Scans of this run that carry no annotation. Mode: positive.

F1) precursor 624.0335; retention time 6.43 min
strong (>30%): 622.029
medium (5-30%): 540.005
weak (<5%): 477.990

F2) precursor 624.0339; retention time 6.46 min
strong (>30%): 622.029
medium (5-30%): 540.006
weak (<5%): 477.987

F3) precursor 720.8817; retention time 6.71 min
strong (>30%): 120.080 129.101
medium (5-30%): 115.050 124.080 141.100 181.090 196.057 197.166 201.088 201.126 209.093 226.155 229.123 230.119 288.136 298.139 326.168 486.269

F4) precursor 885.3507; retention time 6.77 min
strong (>30%): 120.081 129.102 173.128 216.095 231.099 259.106 716.438 824.012
medium (5-30%): 105.066 201.123 215.139 233.057 277.117 286.139 311.171 356.143 716.936 823.505

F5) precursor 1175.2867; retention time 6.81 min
strong (>30%): 120.081 129.101 136.075 215.142 217.097 362.113 630.405 693.382 716.443 716.937 823.499 889.033 939.528 996.575 1038.081 1047.094 1047.608 1048.096

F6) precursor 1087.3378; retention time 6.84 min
strong (>30%): 120.080 121.086 129.101 173.126 201.123 216.101 227.100 242.147 469.224 716.438 716.940 823.504 824.000 840.390 889.026 997.071 1047.089 1047.600

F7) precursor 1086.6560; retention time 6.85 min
strong (>30%): 120.080 129.102 187.067 216.097 231.094 244.094 259.105 286.139 287.103 712.329 716.950 773.483 889.530 890.026 997.078 997.576 1047.094 1047.592

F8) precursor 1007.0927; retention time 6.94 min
strong (>30%): 120.079 129.102 259.106 823.498 889.028
medium (5-30%): 102.053 207.111 216.101 227.102 286.150 630.415 716.445 716.949 759.916 773.502 773.990 840.393 889.530

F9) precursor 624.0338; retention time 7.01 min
strong (>30%): 622.028
medium (5-30%): 540.005 558.014
weak (<5%): 477.986

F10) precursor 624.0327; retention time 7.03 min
strong (>30%): 622.028
medium (5-30%): 477.989 540.006
weak (<5%): 558.016

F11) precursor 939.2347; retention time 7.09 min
strong (>30%): 120.080 129.100 173.128 187.069 201.125 213.084 216.097 230.106 242.155 355.149 692.729 716.446 716.945 823.995 860.509
medium (5-30%): 220.101 372.152 477.262

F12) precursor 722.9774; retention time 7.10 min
strong (>30%): 110.069 120.080 129.100 136.077 155.081 166.060 173.128 185.126 185.163 195.114 209.099 225.103 280.151 285.129 298.136 372.156 622.031 637.322

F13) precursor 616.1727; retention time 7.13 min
strong (>30%): 557.163 616.173
medium (5-30%): 202.080 498.150 555.169 558.015 558.166 614.178
weak (<5%): 101.074 159.090 178.112 186.132 311.228 380.320 392.861 491.255 540.006 540.259

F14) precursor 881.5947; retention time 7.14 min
strong (>30%): 120.078 129.102 173.127 201.125 215.141 240.129 356.140 574.381 716.434 716.934 772.976 823.524
medium (5-30%): 173.093 187.141 216.098 277.113 630.918 839.484

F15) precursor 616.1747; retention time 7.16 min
strong (>30%): 557.163 616.173
medium (5-30%): 558.168 614.178
weak (<5%): 498.148 543.145 555.166 556.173 559.159

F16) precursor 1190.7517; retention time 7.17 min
strong (>30%): 120.077 211.105 227.102 228.130 229.082 229.123 244.092 245.091 246.110 250.116 357.140 358.141 360.163 470.229 489.189
medium (5-30%): 191.102 197.129 231.104

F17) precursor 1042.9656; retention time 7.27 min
strong (>30%): 120.079 129.099 136.073 199.110 201.085 229.078 244.090 285.145 357.139 487.241 581.230 882.479
medium (5-30%): 133.062 187.113 212.104 267.092 344.205 468.189

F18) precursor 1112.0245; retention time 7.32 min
strong (>30%): 114.054 120.081 133.066 201.139 226.079 227.065 229.084 235.110 244.092 246.110 357.136 488.199
medium (5-30%): 129.102 189.127 215.133 233.094 242.152 359.129

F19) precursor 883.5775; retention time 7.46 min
strong (>30%): 129.102 136.075
medium (5-30%): 110.069 120.082 147.074 157.095 171.116 173.127 187.072 197.131 199.108 259.112 288.113 372.142 409.174 661.377 664.864 716.419

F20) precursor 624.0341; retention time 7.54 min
strong (>30%): 622.029
medium (5-30%): 540.006
weak (<5%): 477.989

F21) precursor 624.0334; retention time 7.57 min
strong (>30%): 622.029
medium (5-30%): 477.987 540.004
weak (<5%): 558.016

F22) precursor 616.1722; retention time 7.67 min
strong (>30%): 557.163 616.175
medium (5-30%): 185.091 188.986 256.928 408.030 498.149 510.173 523.775 541.175 543.148 558.163 559.171 614.179
weak (<5%): 194.081 296.804 410.950 456.043

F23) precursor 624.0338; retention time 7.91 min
strong (>30%): 622.029
medium (5-30%): 477.988 540.005
weak (<5%): 558.014

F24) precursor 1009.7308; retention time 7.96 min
strong (>30%): 120.080 129.102 136.075 183.150 185.124 204.133 242.149 244.093 284.197 315.129 326.172 388.253 399.214 454.227 557.241 631.341 794.403 907.492

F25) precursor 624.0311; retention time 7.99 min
strong (>30%): 622.029
medium (5-30%): 477.989 540.005
weak (<5%): 558.016

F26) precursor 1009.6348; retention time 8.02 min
strong (>30%): 120.081 129.102 136.075 157.135 183.149 204.132 242.152 244.091 249.124 284.196 314.114 315.128 326.171 343.197 344.197 602.852 794.401
medium (5-30%): 907.484

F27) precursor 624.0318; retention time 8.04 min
strong (>30%): 622.029
medium (5-30%): 477.988 540.006
weak (<5%): 558.015

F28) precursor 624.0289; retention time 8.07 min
strong (>30%): 622.029
medium (5-30%): 477.988 540.005

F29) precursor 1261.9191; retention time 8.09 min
strong (>30%): 120.081 129.100 136.078 204.135 284.194 314.115 315.132 317.216 326.169 428.213 454.230 557.236 591.271 631.331 741.340 794.404 1020.564 1091.607

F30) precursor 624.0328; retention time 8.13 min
strong (>30%): 622.029
medium (5-30%): 540.005
weak (<5%): 477.987

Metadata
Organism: Homo sapiens
Mass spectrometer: maXis
Study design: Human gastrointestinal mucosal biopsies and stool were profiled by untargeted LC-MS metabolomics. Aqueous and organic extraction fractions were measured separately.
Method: aqueous extract, maXis
Material: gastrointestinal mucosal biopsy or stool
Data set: Human dataset
Repository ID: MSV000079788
